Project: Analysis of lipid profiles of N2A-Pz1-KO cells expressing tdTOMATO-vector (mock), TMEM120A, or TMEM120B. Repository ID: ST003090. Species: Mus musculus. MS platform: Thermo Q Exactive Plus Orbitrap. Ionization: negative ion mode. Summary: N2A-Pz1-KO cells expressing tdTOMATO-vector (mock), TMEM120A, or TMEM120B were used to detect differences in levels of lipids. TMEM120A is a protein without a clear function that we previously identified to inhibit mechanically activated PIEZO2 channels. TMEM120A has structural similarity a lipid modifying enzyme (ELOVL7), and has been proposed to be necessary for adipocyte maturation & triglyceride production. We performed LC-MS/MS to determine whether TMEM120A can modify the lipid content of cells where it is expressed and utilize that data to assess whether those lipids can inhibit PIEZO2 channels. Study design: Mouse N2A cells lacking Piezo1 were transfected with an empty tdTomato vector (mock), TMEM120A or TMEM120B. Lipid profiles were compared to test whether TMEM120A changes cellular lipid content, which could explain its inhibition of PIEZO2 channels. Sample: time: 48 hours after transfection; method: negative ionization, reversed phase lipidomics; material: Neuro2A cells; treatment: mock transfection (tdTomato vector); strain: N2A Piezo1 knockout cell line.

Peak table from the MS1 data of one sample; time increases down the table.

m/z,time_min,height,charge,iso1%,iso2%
239.0956,21.42,6.5e4,-,-,-
239.1289,21.43,6.3e4,-,-,-
347.1509,21.44,1.1e5,-,-,-
263.9657,21.44,5.1e4,-,-,-
239.1290,21.46,7.2e4,-,-,-
283.9531,21.50,6.2e4,-,-,-
239.0955,21.50,5.3e4,-,-,-
234.9759,21.52,7.0e4,-,-,-
286.0390,21.53,1.2e5,-,-,-
400.9529,21.55,4.8e4,-,-,-
239.0956,21.57,5.1e4,-,-,-
511.0572,21.58,1.0e5,-,-,-
429.0547,21.58,1.6e5,-,-,-
286.0390,21.58,1.4e5,-,-,-
260.9911,21.59,1.4e5,-,-,-
452.0163,21.60,1.3e5,-,-,-
257.2398,21.60,8.8e4,-,-,-
239.1289,21.65,8.2e4,-,-,-
286.0390,21.65,1.5e5,-,-,-
257.2398,21.65,7.8e4,-,-,-
534.0190,21.70,7.8e4,1,22,-
341.0923,21.70,7.4e4,-,-,-
286.0390,21.73,1.4e5,-,-,-
263.0411,21.74,1.3e5,-,-,-
345.0441,21.74,1.1e5,-,-,-
239.1289,21.74,6.3e4,-,-,-
286.0031,21.74,4.5e4,-,-,-
239.0956,21.75,5.4e4,-,-,-
421.2031,21.76,7.5e4,-,-,-
257.2399,21.79,8.7e4,-,-,-
239.1290,21.82,6.7e4,-,-,-
427.0474,21.84,5.9e4,-,-,-
239.0957,21.85,5.4e4,-,-,-
217.0286,21.87,5.7e4,-,-,-
286.0390,21.88,1.4e5,-,-,-
392.9752,21.90,5.7e4,-,-,-
430.0580,21.90,4.4e4,-,-,-
204.0000,21.95,5.7e4,-,-,-
365.9562,21.97,9.2e4,-,-,-
239.1289,21.97,6.1e4,-,-,-
420.2424,21.97,5.2e4,-,-,-
501.2420,21.98,6.9e4,-,-,-
257.2400,22.01,6.7e4,-,-,-
447.9593,22.03,7.1e4,-,-,-
507.0002,22.03,8.7e4,-,-,-
239.1290,22.04,4.9e4,-,-,-
616.0230,22.05,5.2e4,-,-,-
497.1672,22.07,2.2e5,-,-,-
271.0200,22.07,7.0e4,-,-,-
338.9371,22.07,5.4e4,-,-,-
483.1516,22.07,5.3e4,-,-,-
368.0420,22.08,1.0e5,-,-,-
519.1490,22.09,1.1e5,1,36,-
529.9621,22.09,4.6e4,-,-,-
509.0503,22.09,4.6e4,-,-,-
209.0044,22.10,1.5e5,-,-,-
594.9752,22.10,6.4e4,-,-,-
589.0036,22.10,5.6e4,-,-,-
225.9946,22.11,1.5e5,-,-,-
435.0262,22.11,1.3e5,-,-,-
498.1706,22.11,5.8e4,-,-,-
601.1522,22.11,4.5e4,-,-,-
353.0231,22.12,1.2e5,1,14,-
430.9691,22.12,8.4e4,-,-,-
599.0323,22.13,1.0e5,-,-,-
348.9660,22.13,9.4e4,-,-,-
539.9910,22.13,5.5e4,-,-,-
457.9881,22.14,6.2e4,-,-,-
307.9976,22.16,2.7e5,-,-,-
472.0037,22.16,2.6e5,1,14,-
554.0070,22.16,1.7e5,-,-,-
512.9720,22.16,8.6e4,-,-,-
375.9850,22.16,7.7e4,-,-,-
763.0412,22.16,6.1e4,-,-,-
859.0610,22.16,5.0e4,-,-,-
517.0291,22.16,9.8e4,-,-,-
613.0485,22.17,2.8e5,1,22,-
526.9876,22.17,2.0e5,-,-,-
695.0527,22.17,1.6e5,1,24,-
681.0371,22.17,7.8e4,1,26,-
369.9973,22.17,7.4e4,-,-,-
348.0288,22.17,7.1e4,-,-,-
718.0144,22.17,6.7e4,-,-,-
676.9803,22.17,6.4e4,-,-,-
374.0139,22.18,1.3e5,-,-,-
777.0568,22.18,1.2e5,1,28,-
431.3370,22.18,1.1e5,-,-,-
687.0087,22.18,1.0e5,-,-,-
227.0541,22.18,8.9e4,-,-,-
226.0577,22.18,5.6e4,-,-,-
210.0385,22.18,5.5e4,-,-,-
266.9630,22.18,4.8e4,-,-,-
444.9848,22.19,3.1e5,1,13,34
209.0044,22.19,2.2e5,-,-,-
608.9909,22.19,1.5e5,1,18,36
605.0039,22.19,1.0e5,1,26,-
528.9845,22.19,7.5e4,-,-,-
775.0495,22.19,4.8e4,-,-,-
547.0185,22.19,4.5e4,-,-,-
383.0129,22.19,4.3e4,-,-,-
401.1300,22.20,2.3e5,-,-,-
690.9959,22.20,1.2e5,-,-,-
532.0480,22.20,6.5e4,-,-,-
783.0284,22.21,2.1e5,-,-,-
341.1088,22.21,1.3e5,-,-,-
282.9757,22.21,1.2e5,-,-,-
523.0008,22.21,1.2e5,1,17,-
865.0323,22.21,1.0e5,1,26,-
636.0100,22.21,1.0e5,-,-,-
276.9917,22.21,8.9e4,-,-,-
266.0258,22.21,6.2e4,-,-,-
246.0384,22.21,5.0e4,-,-,-
855.0055,22.21,4.4e4,-,-,-
364.9788,22.22,1.5e5,-,-,-
538.0198,22.22,1.3e5,-,-,-
483.1331,22.22,1.2e5,-,-,-
358.9948,22.22,1.1e5,-,-,-
773.0004,22.22,7.8e4,1,39,-
579.0049,22.22,6.5e4,-,-,-
430.0320,22.22,6.0e4,-,-,-
497.0016,22.22,5.8e4,-,-,-
440.9980,22.22,1.1e5,-,-,-
716.9978,22.22,8.2e4,-,-,-
289.0494,22.22,6.5e4,-,-,-
769.0130,22.22,5.7e4,-,-,-
947.0366,22.22,5.5e4,-,-,-
649.0093,22.23,3.2e5,-,-,-
879.0480,22.23,1.6e5,-,-,-
634.9938,22.23,1.0e5,1,22,-
961.0521,22.23,9.6e4,-,-,-
661.0078,22.23,7.8e4,-,-,-
229.0307,22.23,5.6e4,-,-,-
921.0352,22.23,4.8e4,-,-,-
784.0315,22.23,4.7e4,-,-,-
799.0022,22.23,4.6e4,-,-,-
552.9901,22.24,1.2e5,1,23,-
693.0456,22.24,8.9e4,1,30,-
367.0296,22.24,6.5e4,-,-,-
209.0044,22.25,3.0e5,1,10,-
731.0134,22.25,2.4e5,-,-,-
511.0172,22.25,2.0e5,1,13,-
593.0204,22.25,2.0e5,1,21,-
675.0252,22.25,1.6e5,1,21,-
402.0371,22.25,1.4e5,-,-,-
470.9875,22.25,1.2e5,1,16,-
813.0175,22.25,1.1e5,1,24,-
220.9907,22.25,8.4e4,-,-,-
839.0338,22.25,8.1e4,-,-,-
306.9812,22.25,7.4e4,-,-,-
284.0323,22.25,6.6e4,-,-,-
565.1364,22.25,5.7e4,-,-,-
730.0502,22.25,5.7e4,-,-,-
433.0191,22.25,5.1e4,-,-,-
204.9404,22.25,4.5e4,-,-,-
282.9482,22.26,2.2e5,-,-,-
364.9512,22.26,1.7e5,-,-,-
757.0293,22.26,1.2e5,1,21,-
388.9843,22.26,1.1e5,-,-,-
566.0434,22.26,9.9e4,-,-,-
528.9572,22.26,9.9e4,-,-,-
635.0405,22.26,9.8e4,-,-,-
743.0119,22.26,6.6e4,-,-,-
400.9985,22.26,6.6e4,-,-,-
342.0781,22.26,6.4e4,-,-,-
895.0217,22.26,5.6e4,-,-,-
880.0512,22.26,5.3e4,-,-,-
343.9946,22.26,4.9e4,-,-,-
446.9544,22.27,1.1e5,-,-,-
627.0189,22.27,1.1e5,1,20,-
238.0309,22.27,9.2e4,-,-,-
648.0462,22.27,6.9e4,-,-,-
650.0127,22.27,6.6e4,-,-,-
894.6235,22.27,5.7e4,1,74,-
838.5632,22.27,5.1e4,-,-,-
529.0376,22.28,1.6e5,1,33,-
611.0413,22.28,1.1e5,-,-,-
810.5289,22.28,9.6e4,1,40,-
709.0228,22.28,6.3e4,-,-,-
791.0271,22.28,5.8e4,-,-,-
418.9741,22.28,5.8e4,-,-,-
269.0130,22.28,5.1e4,-,-,-
692.9653,22.28,4.8e4,-,-,-
866.5929,22.28,4.5e4,-,-,-
965.5196,22.28,4.3e4,-,-,-
200.9452,22.29,2.4e5,-,-,-
320.0339,22.29,1.7e5,-,-,-
238.9940,22.29,1.5e5,-,-,-
260.0751,22.29,1.2e5,-,-,-
484.0400,22.29,1.1e5,-,-,-
844.6117,22.29,1.1e5,1,55,-
610.9608,22.29,6.0e4,-,-,-
351.0160,22.29,5.0e4,-,-,-
732.0169,22.29,4.7e4,-,-,-
407.0196,22.29,4.3e4,-,-,-
203.0234,22.29,2.9e5,1,12,-
872.6425,22.29,1.2e5,1,62,-
219.0276,22.35,1.0e5,-,-,-
217.0348,22.35,6.4e4,-,-,-
836.5496,22.35,5.8e4,-,-,-
842.5962,22.35,4.6e4,-,-,-
